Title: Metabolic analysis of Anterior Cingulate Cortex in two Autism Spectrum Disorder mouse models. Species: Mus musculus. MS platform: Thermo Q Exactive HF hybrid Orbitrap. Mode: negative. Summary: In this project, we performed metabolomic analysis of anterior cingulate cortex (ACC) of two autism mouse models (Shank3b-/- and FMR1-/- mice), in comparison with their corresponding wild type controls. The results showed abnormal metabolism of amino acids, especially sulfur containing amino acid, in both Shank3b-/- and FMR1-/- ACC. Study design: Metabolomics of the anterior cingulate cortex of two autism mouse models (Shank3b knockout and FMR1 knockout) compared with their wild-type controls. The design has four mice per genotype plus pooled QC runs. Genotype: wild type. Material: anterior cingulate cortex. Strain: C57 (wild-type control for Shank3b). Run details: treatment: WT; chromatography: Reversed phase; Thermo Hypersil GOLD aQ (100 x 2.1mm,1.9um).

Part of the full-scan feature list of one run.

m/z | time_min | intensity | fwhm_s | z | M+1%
235.9082 | 7.85 | 2.1e5 | 8 | - | -
115.8982 | 7.85 | 1.7e5 | 2 | - | -
235.9115 | 7.87 | 1.7e5 | 2 | - | -
115.9445 | 7.87 | 1.4e5 | 2 | - | -
116.9526 | 7.87 | 1.3e5 | 2 | - | -
115.8993 | 7.88 | 1.5e5 | 2 | - | -
116.9068 | 7.88 | 1.4e5 | 2 | - | -
115.8982 | 7.90 | 1.7e5 | 2 | - | -
116.9057 | 7.90 | 1.5e5 | 4 | - | -
235.9854 | 7.90 | 1.4e5 | 31 | - | -
599.2882 | 7.92 | 2.7e5 | 4 | 2 | 66
100.9340 | 7.93 | 7.0e5 | 27 | - | -
236.0417 | 7.93 | 1.9e5 | 2 | - | -
116.9524 | 7.93 | 1.5e5 | 2 | - | -
160.9392 | 7.98 | 1.8e5 | 7 | - | -
200.1296 | 7.98 | 1.4e5 | 4 | - | -
944.0845 | 8.01 | 1.1e5 | 5 | 1 | 36
234.9141 | 8.01 | 1.1e5 | 9 | - | -
234.9882 | 8.01 | 1.0e5 | 6 | - | -
115.9444 | 8.02 | 1.6e5 | 4 | - | -
116.9526 | 8.02 | 1.4e5 | 4 | - | -
116.9311 | 8.03 | 1.5e5 | 1 | - | -
944.4191 | 8.03 | 1.1e5 | 5 | - | -
943.7506 | 8.03 | 1.1e5 | 4 | - | -
235.9114 | 8.03 | 1.8e5 | 5 | - | -
115.8994 | 8.03 | 1.7e5 | 5 | - | -
116.9069 | 8.03 | 1.4e5 | 5 | - | -
236.0393 | 8.04 | 2.0e5 | 16 | - | -
115.9434 | 8.04 | 1.7e5 | 2 | - | -
116.9515 | 8.04 | 1.6e5 | 2 | - | -
236.0933 | 8.05 | 4.1e5 | 4 | 1 | 13
235.9055 | 8.05 | 1.7e5 | 3 | - | -
116.9527 | 8.07 | 1.3e5 | 4 | - | -
134.0477 | 8.09 | 1.2e5 | 6 | - | -
115.9444 | 8.10 | 1.7e5 | 4 | - | -
115.8993 | 8.11 | 1.6e5 | 2 | - | -
116.9069 | 8.11 | 1.4e5 | 4 | - | -
235.0407 | 8.13 | 1.3e5 | 23 | - | -
145.0875 | 8.14 | 1.5e5 | 9 | - | -
168.1035 | 8.16 | 1.2e5 | 4 | - | -
115.8982 | 8.17 | 1.7e5 | 3 | - | -
115.0769 | 8.17 | 6.0e5 | 8 | 1 | 6
116.9056 | 8.17 | 1.5e5 | 5 | - | -
236.0362 | 8.17 | 1.2e5 | 2 | - | -
234.9105 | 8.17 | 1.2e5 | 9 | - | -
236.0411 | 8.20 | 2.0e5 | 3 | - | -
115.9438 | 8.20 | 1.9e5 | 2 | - | -
116.9520 | 8.20 | 1.5e5 | 2 | - | -
235.0427 | 8.20 | 1.3e5 | 3 | - | -
235.9048 | 8.20 | 1.2e5 | 2 | - | -
234.9818 | 8.20 | 1.3e5 | 2 | - | -
115.8978 | 8.21 | 1.7e5 | 1 | - | -
115.9447 | 8.21 | 1.5e5 | 2 | - | -
116.9528 | 8.21 | 1.2e5 | 2 | - | -
255.0895 | 8.22 | 3.6e5 | 5 | 1 | 18
375.1319 | 8.22 | 2.8e5 | 4 | 1 | 18
115.8986 | 8.22 | 1.7e5 | 3 | - | -
116.9061 | 8.22 | 1.5e5 | 3 | - | -
236.0366 | 8.23 | 1.5e5 | 2 | - | -
160.9392 | 8.24 | 1.8e5 | 11 | - | -
234.9146 | 8.26 | 1.0e5 | 1 | - | -
564.2850 | 8.26 | 3.6e5 | 4 | 2 | 56
1243.8205 | 8.28 | 1.5e5 | 3 | - | -
710.6087 | 8.28 | 1.1e5 | 3 | - | -
1244.3221 | 8.28 | 3.8e5 | 5 | 1 | 32
1244.8232 | 8.28 | 2.7e5 | 4 | - | -
1244.0715 | 8.29 | 3.2e5 | 4 | 2 | 126
710.7525 | 8.29 | 1.1e5 | 3 | - | -
235.9123 | 8.32 | 1.3e5 | 3 | - | -
115.8998 | 8.32 | 1.3e5 | 5 | - | -
116.9074 | 8.32 | 1.0e5 | 4 | - | -
460.1773 | 8.34 | 2.2e5 | 10 | 1 | 24
116.9311 | 8.35 | 1.6e5 | 1 | - | -
234.9872 | 8.36 | 1.1e5 | 4 | - | -
235.9863 | 8.37 | 1.4e5 | 20 | - | -
236.0435 | 8.37 | 1.3e5 | 4 | - | -
115.9236 | 8.40 | 1.8e5 | 1 | - | -
235.9882 | 8.40 | 1.5e5 | 24 | - | -
116.9315 | 8.40 | 1.4e5 | 1 | - | -
235.9072 | 8.43 | 1.8e5 | 4 | - | -
234.9100 | 8.43 | 1.1e5 | 3 | - | -
235.0401 | 8.47 | 1.4e5 | 19 | - | -
235.9056 | 8.47 | 1.4e5 | 3 | - | -
112.0521 | 8.50 | 5.2e5 | 394 | - | -
235.9089 | 8.50 | 1.9e5 | 3 | - | -
116.9055 | 8.50 | 1.6e5 | 7 | - | -
1276.0030 | 8.51 | 1.1e5 | 3 | - | -
236.0364 | 8.52 | 1.6e5 | 2 | 1 | 25
115.9449 | 8.53 | 1.4e5 | 3 | - | -
135.0457 | 8.53 | 1.8e5 | 8 | - | -
236.0432 | 8.53 | 1.3e5 | 2 | - | -
160.9392 | 8.54 | 1.7e5 | 4 | - | -
235.9126 | 8.54 | 1.1e5 | 2 | - | -
171.1032 | 8.55 | 5.9e5 | 559 | 1 | 11
235.9055 | 8.56 | 1.5e5 | 3 | - | -
115.9446 | 8.57 | 1.9e5 | 1 | - | -
236.0426 | 8.57 | 1.6e5 | 1 | - | -
116.9528 | 8.57 | 1.3e5 | 1 | - | -
236.0383 | 8.59 | 1.9e5 | 9 | - | -
115.8982 | 8.60 | 2.1e5 | 2 | - | -
235.9097 | 8.60 | 1.8e5 | 6 | - | -
173.1189 | 8.61 | 2.7e5 | 5 | - | -
236.0419 | 8.61 | 1.8e5 | 3 | - | -
116.9318 | 8.62 | 1.9e5 | 2 | - | -
115.9432 | 8.62 | 2.0e5 | 4 | - | -
160.9392 | 8.62 | 1.8e5 | 5 | - | -
116.9523 | 8.62 | 1.5e5 | 3 | - | -
115.9162 | 8.63 | 1.1e5 | 14 | - | -
1245.3554 | 8.64 | 1.3e5 | 4 | 2 | 103
115.9446 | 8.64 | 1.9e5 | 3 | - | -
1245.6059 | 8.65 | 1.7e5 | 4 | 1 | 29
235.9062 | 8.65 | 1.8e5 | 12 | - | -
234.9086 | 8.65 | 1.0e5 | 12 | - | -
793.0148 | 8.66 | 1.1e5 | 4 | - | -
215.1295 | 8.66 | 3.7e5 | 5 | 1 | 12
234.9123 | 8.67 | 1.1e5 | 6 | - | -
236.0388 | 8.70 | 1.9e5 | 9 | 1 | 21
225.0084 | 8.71 | 1.7e5 | 4 | - | -
384.9392 | 8.71 | 1.6e5 | 299 | - | -
235.9129 | 8.71 | 1.1e5 | 6 | - | -
115.9432 | 8.72 | 2.1e5 | 4 | - | -
116.9513 | 8.72 | 1.6e5 | 4 | - | -
115.8995 | 8.75 | 2.0e5 | 2 | - | -
236.0426 | 8.75 | 1.5e5 | 2 | - | -
116.9070 | 8.75 | 1.5e5 | 2 | - | -
115.9443 | 8.75 | 2.2e5 | 2 | - | -
116.9524 | 8.75 | 1.6e5 | 2 | - | -
792.0190 | 8.75 | 1.6e5 | 3 | 3 | 110
235.9091 | 8.76 | 1.8e5 | 12 | - | -
160.9392 | 8.77 | 1.8e5 | 5 | 1 | 13
241.2178 | 8.77 | 1.2e5 | 654 | - | -
954.4710 | 8.77 | 1.2e5 | 5 | 3 | 136
115.9163 | 8.78 | 1.1e5 | 13 | - | -
115.8998 | 8.78 | 1.7e5 | 2 | - | -
116.9073 | 8.78 | 1.3e5 | 1 | - | -
115.9440 | 8.79 | 2.2e5 | 1 | - | -
458.1617 | 8.80 | 3.2e5 | 4 | 1 | 23
997.1700 | 8.80 | 2.0e5 | 4 | 3 | 142
235.9883 | 8.83 | 1.3e5 | 2 | - | -
234.9820 | 8.84 | 1.1e5 | 2 | - | -
115.9230 | 8.86 | 2.6e5 | 4 | - | -
115.9163 | 8.86 | 1.2e5 | 6 | - | -
116.9309 | 8.89 | 2.2e5 | 3 | - | -
115.8982 | 8.90 | 2.5e5 | 7 | 1 | 12
116.9057 | 8.90 | 1.8e5 | 9 | - | -
826.0776 | 8.90 | 1.4e5 | 6 | 3 | 106
991.4940 | 8.90 | 4.2e5 | 5 | - | -
708.0659 | 8.90 | 1.7e5 | 5 | - | -
1240.8724 | 8.91 | 4.0e5 | 6 | - | -
116.9526 | 8.91 | 1.8e5 | 3 | - | -
707.9224 | 8.91 | 1.6e5 | 4 | - | -
236.0421 | 8.91 | 1.6e5 | 2 | - | -
1239.1182 | 8.91 | 9.4e5 | 6 | - | -
1254.0995 | 8.91 | 2.8e5 | 5 | - | -
115.9441 | 8.91 | 2.5e5 | 1 | - | -
992.0951 | 8.91 | 2.2e5 | 4 | - | -
235.0401 | 8.91 | 1.6e5 | 10 | - | -
708.2086 | 8.91 | 1.4e5 | 6 | - | -
160.9728 | 8.91 | 1.0e5 | 11 | - | -
991.6947 | 8.92 | 4.6e5 | 5 | - | -
991.2934 | 8.92 | 3.3e5 | 5 | 1 | 41
137.7373 | 8.92 | 1.2e5 | 5 | - | -
115.9162 | 8.92 | 1.1e5 | 5 | - | -
707.7793 | 8.92 | 1.1e5 | 4 | - | -
137.7651 | 8.92 | 1.1e5 | 5 | - | -
991.8951 | 8.93 | 3.2e5 | 5 | - | -
1254.3498 | 8.93 | 2.7e5 | 4 | - | -
1245.1141 | 8.93 | 1.5e5 | 4 | - | -
825.9109 | 8.93 | 1.7e5 | 4 | 3 | 106
235.9631 | 8.93 | 1.2e5 | 13 | - | -
264.9098 | 8.93 | 1.0e5 | 84 | - | -
1253.5986 | 8.93 | 2.8e5 | 5 | 1 | 60
116.9071 | 8.93 | 1.8e5 | 4 | - | -
288.2188 | 8.93 | 1.4e5 | 7 | - | -
326.0211 | 8.94 | 3.5e5 | 5 | - | -
1253.8494 | 8.94 | 3.5e5 | 5 | 1 | 26
248.9866 | 8.94 | 1.1e5 | 4 | - | -
1245.6156 | 8.94 | 1.0e5 | 5 | - | -
325.0237 | 8.94 | 2.7e5 | 4 | - | -
991.0933 | 8.94 | 1.4e5 | 6 | - | -
235.9060 | 8.95 | 1.5e5 | 6 | - | -
231.0645 | 8.95 | 1.2e5 | 4 | - | -
1253.3484 | 8.95 | 1.5e5 | 6 | - | -
273.1286 | 8.96 | 1.7e5 | 4 | - | -
115.9433 | 8.98 | 2.5e5 | 3 | - | -
185.1188 | 8.98 | 2.0e5 | 6 | - | -
116.9514 | 8.98 | 1.8e5 | 3 | - | -
236.0394 | 8.98 | 1.8e5 | 10 | - | -
1185.3503 | 9.02 | 9.1e5 | 5 | 2 | 130
1185.0996 | 9.02 | 3.9e5 | 5 | - | -
1185.6010 | 9.02 | 1.1e6 | 5 | 1 | 24
1186.1024 | 9.02 | 8.1e5 | 5 | - | -
1154.0871 | 9.02 | 1.8e5 | 4 | - | -
948.0794 | 9.03 | 1.1e5 | 4 | - | -
948.4804 | 9.03 | 1.0e5 | 3 | - | -
1153.3345 | 9.03 | 2.0e5 | 5 | 2 | 128
116.9062 | 9.03 | 1.8e5 | 7 | - | -
1153.5863 | 9.05 | 2.3e5 | 5 | - | -
115.8987 | 9.05 | 2.5e5 | 7 | - | -
115.9160 | 9.08 | 1.2e5 | 3 | - | -
115.8995 | 9.09 | 2.0e5 | 2 | - | -
116.9070 | 9.09 | 1.3e5 | 2 | - | -
116.9524 | 9.09 | 1.8e5 | 5 | - | -
138.0202 | 9.10 | 6.8e5 | 6 | 1 | 7
115.9162 | 9.10 | 1.2e5 | 6 | - | -
1076.8838 | 9.12 | 1.2e5 | 7 | 1 | 42
1077.2173 | 9.12 | 1.0e5 | 7 | - | -
214.1455 | 9.13 | 4.1e5 | 4 | 1 | 13
1334.8609 | 9.13 | 1.4e5 | 3 | 2 | 83
235.9877 | 9.13 | 1.2e5 | 2 | - | -
1334.6102 | 9.13 | 1.1e5 | 4 | 2 | 143
160.9392 | 9.13 | 1.9e5 | 3 | - | -
234.9112 | 9.14 | 1.1e5 | 31 | - | -
115.8982 | 9.14 | 2.4e5 | 4 | - | -
462.1931 | 9.14 | 2.1e5 | 6 | 1 | 23
235.9102 | 9.14 | 1.7e5 | 6 | - | -
115.9239 | 9.16 | 2.8e5 | 1 | - | -
116.9320 | 9.16 | 1.9e5 | 2 | - | -
235.9881 | 9.16 | 1.1e5 | 3 | - | -
888.0680 | 9.16 | 1.0e5 | 4 | 3 | 87
236.0370 | 9.18 | 1.4e5 | 4 | - | -
235.0388 | 9.18 | 1.4e5 | 8 | - | -
236.0403 | 9.20 | 1.7e5 | 6 | - | -
115.9166 | 9.20 | 1.2e5 | 3 | - | -
115.9430 | 9.20 | 2.3e5 | 3 | - | -
116.9511 | 9.20 | 1.6e5 | 3 | - | -
235.0409 | 9.20 | 1.5e5 | 7 | - | -
116.9527 | 9.22 | 1.5e5 | 4 | - | -
235.0387 | 9.23 | 1.2e5 | 2 | - | -
115.9165 | 9.24 | 1.3e5 | 4 | - | -
234.9819 | 9.24 | 1.0e5 | 2 | - | -
235.9871 | 9.26 | 1.3e5 | 6 | - | -
115.9163 | 9.26 | 1.2e5 | 10 | - | -
236.0427 | 9.27 | 1.5e5 | 1 | - | -
235.9882 | 9.29 | 1.2e5 | 5 | - | -
235.9081 | 9.30 | 1.6e5 | 21 | - | -
115.9229 | 9.31 | 2.8e5 | 5 | - | -
116.9309 | 9.31 | 1.9e5 | 6 | - | -
986.8260 | 9.31 | 1.6e5 | 5 | 3 | 171
363.1063 | 9.31 | 1.1e5 | 4 | - | -
977.9987 | 9.31 | 1.1e5 | 4 | 2 | 90
1182.8496 | 9.34 | 3.8e5 | 5 | - | -
160.9392 | 9.34 | 2.1e5 | 12 | - | -
949.1455 | 9.34 | 1.3e5 | 5 | 3 | 100
1183.3510 | 9.35 | 2.6e5 | 4 | - | -
116.9068 | 9.35 | 1.5e5 | 2 | - | -
1183.1003 | 9.36 | 3.4e5 | 4 | - | -
144.0460 | 9.36 | 3.6e5 | 6 | 1 | 10
1182.5992 | 9.37 | 2.8e5 | 5 | 1 | 52
1182.3484 | 9.37 | 1.3e5 | 4 | - | -
159.1032 | 9.40 | 1.9e5 | 6 | - | -
235.9882 | 9.41 | 1.2e5 | 2 | - | -
235.9118 | 9.42 | 1.2e5 | 3 | - | -
1232.6281 | 9.44 | 3.0e5 | 4 | 2 | 109
1232.8790 | 9.44 | 4.2e5 | 4 | 1 | 25
1232.3768 | 9.44 | 1.7e5 | 3 | - | -
316.7798 | 9.44 | 1.3e5 | 32 | - | -
1233.3802 | 9.45 | 2.7e5 | 5 | - | -
115.8991 | 9.45 | 2.2e5 | 2 | - | -
116.9066 | 9.45 | 1.5e5 | 2 | - | -
383.9416 | 9.46 | 1.7e5 | 324 | - | -
321.0446 | 9.46 | 1.1e5 | 4 | - | -
185.1551 | 9.47 | 1.1e5 | 651 | - | -
235.9881 | 9.47 | 1.1e5 | 3 | - | -
115.9431 | 9.47 | 2.2e5 | 1 | - | -
236.0386 | 9.47 | 1.6e5 | 4 | - | -
116.9510 | 9.47 | 1.5e5 | 4 | - | -
235.9059 | 9.47 | 1.3e5 | 3 | - | -
115.8978 | 9.50 | 2.5e5 | 8 | 1 | 11
885.5853 | 9.53 | 1.2e5 | 2 | - | -
235.9094 | 9.53 | 1.5e5 | 4 | - | -
851.3289 | 9.54 | 1.5e5 | 2 | - | -
115.9231 | 9.55 | 2.7e5 | 2 | - | -
1054.4050 | 9.55 | 1.3e5 | 3 | - | -
115.9443 | 9.55 | 2.6e5 | 5 | - | -
235.9880 | 9.55 | 1.1e5 | 3 | - | -
851.5640 | 9.56 | 3.0e5 | 4 | - | -
885.4629 | 9.56 | 2.1e5 | 2 | - | -
819.8755 | 9.56 | 2.1e5 | 6 | - | -
922.3571 | 9.56 | 1.2e5 | 2 | - | -
790.5225 | 9.57 | 1.3e5 | 2 | - | -
115.8983 | 9.58 | 2.9e5 | 6 | - | -
116.9056 | 9.58 | 2.0e5 | 16 | - | -
922.3988 | 9.58 | 2.0e5 | 2 | - | -
763.2608 | 9.58 | 1.9e5 | 4 | - | -
922.7346 | 9.58 | 1.4e5 | 3 | - | -
851.6773 | 9.58 | 1.2e5 | 2 | - | -
922.4844 | 9.58 | 2.7e5 | 3 | - | -
790.6291 | 9.58 | 2.1e5 | 3 | - | -
851.3700 | 9.58 | 2.0e5 | 1 | - | -
851.4867 | 9.58 | 1.9e5 | 5 | - | -
885.7864 | 9.58 | 1.7e5 | 2 | - | -
887.7424 | 9.58 | 1.1e5 | 3 | - | -
922.6534 | 9.58 | 2.8e5 | 3 | - | -
819.8374 | 9.58 | 2.1e5 | 5 | - | -
819.9484 | 9.58 | 1.9e5 | 5 | - | -
790.6663 | 9.58 | 1.8e5 | 4 | - | -
1006.3940 | 9.58 | 1.3e5 | 3 | - | -
962.6788 | 9.58 | 1.3e5 | 3 | - | -
922.4436 | 9.59 | 2.8e5 | 5 | - | -
885.5064 | 9.59 | 2.6e5 | 5 | - | -
851.5997 | 9.59 | 2.0e5 | 3 | - | -
820.0974 | 9.59 | 1.7e5 | 5 | - | -
962.8091 | 9.59 | 1.4e5 | 2 | - | -
790.4494 | 9.59 | 1.3e5 | 2 | - | -
884.9040 | 9.59 | 1.0e5 | 9 | - | -
962.6353 | 9.60 | 1.9e5 | 5 | - | -
115.9170 | 9.60 | 1.4e5 | 11 | - | -
922.7777 | 9.60 | 1.2e5 | 2 | - | -
763.2262 | 9.60 | 1.1e5 | 4 | - | -
790.7721 | 9.60 | 1.1e5 | 3 | - | -
885.7477 | 9.60 | 2.6e5 | 2 | - | -
819.9863 | 9.60 | 2.2e5 | 7 | - | -
922.5685 | 9.60 | 2.2e5 | 7 | - | -
116.9516 | 9.60 | 2.0e5 | 18 | - | -
962.5899 | 9.60 | 1.6e5 | 5 | - | -
115.9162 | 9.60 | 1.5e5 | 21 | - | -
1006.6214 | 9.60 | 1.4e5 | 4 | - | -
851.7155 | 9.60 | 1.2e5 | 3 | - | -
160.9728 | 9.60 | 1.1e5 | 19 | - | -
885.6268 | 9.61 | 3.7e5 | 2 | - | -
115.9432 | 9.61 | 2.8e5 | 4 | - | -
160.9392 | 9.61 | 2.2e5 | 5 | - | -
763.2971 | 9.61 | 1.8e5 | 2 | - | -
763.3656 | 9.61 | 1.4e5 | 4 | - | -
885.6661 | 9.61 | 3.3e5 | 1 | - | -
922.5265 | 9.61 | 3.0e5 | 2 | - | -
885.5856 | 9.61 | 2.3e5 | 4 | - | -
922.3571 | 9.61 | 1.3e5 | 3 | 3 | 108
962.8969 | 9.61 | 1.2e5 | 1 | - | -
1006.7125 | 9.61 | 1.1e5 | 4 | - | -
819.9103 | 9.62 | 2.7e5 | 2 | - | -
885.5445 | 9.62 | 2.2e5 | 5 | - | -
820.0605 | 9.62 | 2.0e5 | 4 | - | -
922.6114 | 9.62 | 1.6e5 | 5 | - | -
851.4466 | 9.62 | 1.6e5 | 5 | - | -
790.4858 | 9.62 | 1.4e5 | 6 | - | -
790.5931 | 9.62 | 1.4e5 | 4 | - | -
885.3823 | 9.62 | 1.2e5 | 5 | - | -
160.8986 | 9.62 | 1.1e5 | 21 | - | -
851.4079 | 9.62 | 2.0e5 | 3 | - | -
962.7229 | 9.62 | 1.7e5 | 5 | - | -
851.3704 | 9.63 | 2.0e5 | 3 | - | -
1006.5284 | 9.63 | 1.2e5 | 1 | - | -
1134.0517 | 9.63 | 1.3e5 | 5 | - | -
1133.8003 | 9.63 | 1.3e5 | 4 | 2 | 96
820.0240 | 9.63 | 2.3e5 | 2 | - | -
885.6253 | 9.63 | 1.9e5 | 3 | - | -
819.7629 | 9.63 | 1.8e5 | 3 | - | -
763.3317 | 9.63 | 1.6e5 | 4 | - | -
850.8285 | 9.63 | 1.1e5 | 2 | - | -
820.1338 | 9.64 | 1.9e5 | 2 | - | -
116.9070 | 9.64 | 1.8e5 | 8 | - | -
116.9529 | 9.64 | 1.7e5 | 5 | - | -
763.4012 | 9.64 | 2.1e5 | 2 | - | -
962.7677 | 9.64 | 1.7e5 | 6 | - | -
1006.5785 | 9.64 | 1.4e5 | 2 | - | -
160.9392 | 9.65 | 2.5e5 | 7 | - | -
925.7728 | 9.65 | 1.1e5 | 2 | - | -
1006.3934 | 9.65 | 1.3e5 | 2 | - | -
225.0084 | 9.65 | 1.6e5 | 5 | - | -
115.9240 | 9.66 | 2.4e5 | 2 | - | -
885.8269 | 9.66 | 1.4e5 | 6 | - | -
115.8993 | 9.67 | 2.9e5 | 6 | - | -
460.1774 | 9.67 | 2.0e5 | 4 | - | -
851.4460 | 9.67 | 1.4e5 | 4 | - | -
885.3852 | 9.67 | 1.3e5 | 4 | - | -
925.7319 | 9.67 | 1.2e5 | 2 | - | -
888.7455 | 9.68 | 1.3e5 | 3 | - | -
822.8742 | 9.68 | 1.3e5 | 3 | - | -
962.5940 | 9.68 | 1.1e5 | 2 | - | -
432.1822 | 9.70 | 5.2e5 | 4 | 1 | 20
235.9100 | 9.70 | 1.5e5 | 7 | - | -
822.8367 | 9.70 | 1.1e5 | 2 | - | -
925.8155 | 9.72 | 1.5e5 | 3 | - | -
235.9064 | 9.75 | 1.5e5 | 6 | - | -
187.1345 | 9.75 | 2.3e5 | 4 | - | -
236.0385 | 9.76 | 1.6e5 | 12 | - | -
229.1452 | 9.77 | 2.6e5 | 5 | - | -
151.0405 | 9.77 | 1.2e5 | 8 | - | -
235.9106 | 9.79 | 1.5e5 | 3 | - | -
115.9165 | 9.79 | 1.2e5 | 5 | - | -
115.9443 | 9.80 | 2.5e5 | 3 | - | -
236.0410 | 9.80 | 1.5e5 | 2 | - | -
115.8977 | 9.81 | 2.4e5 | 1 | - | -
160.9392 | 9.81 | 1.9e5 | 3 | - | -
241.0548 | 9.81 | 1.2e5 | 4 | - | -
115.8986 | 9.82 | 2.6e5 | 3 | - | -
235.9085 | 9.82 | 1.5e5 | 3 | - | -
115.9164 | 9.84 | 1.4e5 | 12 | - | -
236.0368 | 9.84 | 1.3e5 | 2 | - | -
116.9058 | 9.85 | 1.6e5 | 4 | - | -
115.9442 | 9.87 | 2.4e5 | 3 | - | -
116.9511 | 9.87 | 1.6e5 | 4 | - | -
116.9319 | 9.88 | 1.9e5 | 1 | - | -
115.8993 | 9.89 | 2.4e5 | 3 | - | -
115.8978 | 9.90 | 2.2e5 | 2 | - | -
235.9068 | 9.90 | 1.3e5 | 2 | - | -
160.9392 | 9.91 | 1.9e5 | 3 | - | -
236.0373 | 9.91 | 1.2e5 | 2 | - | -
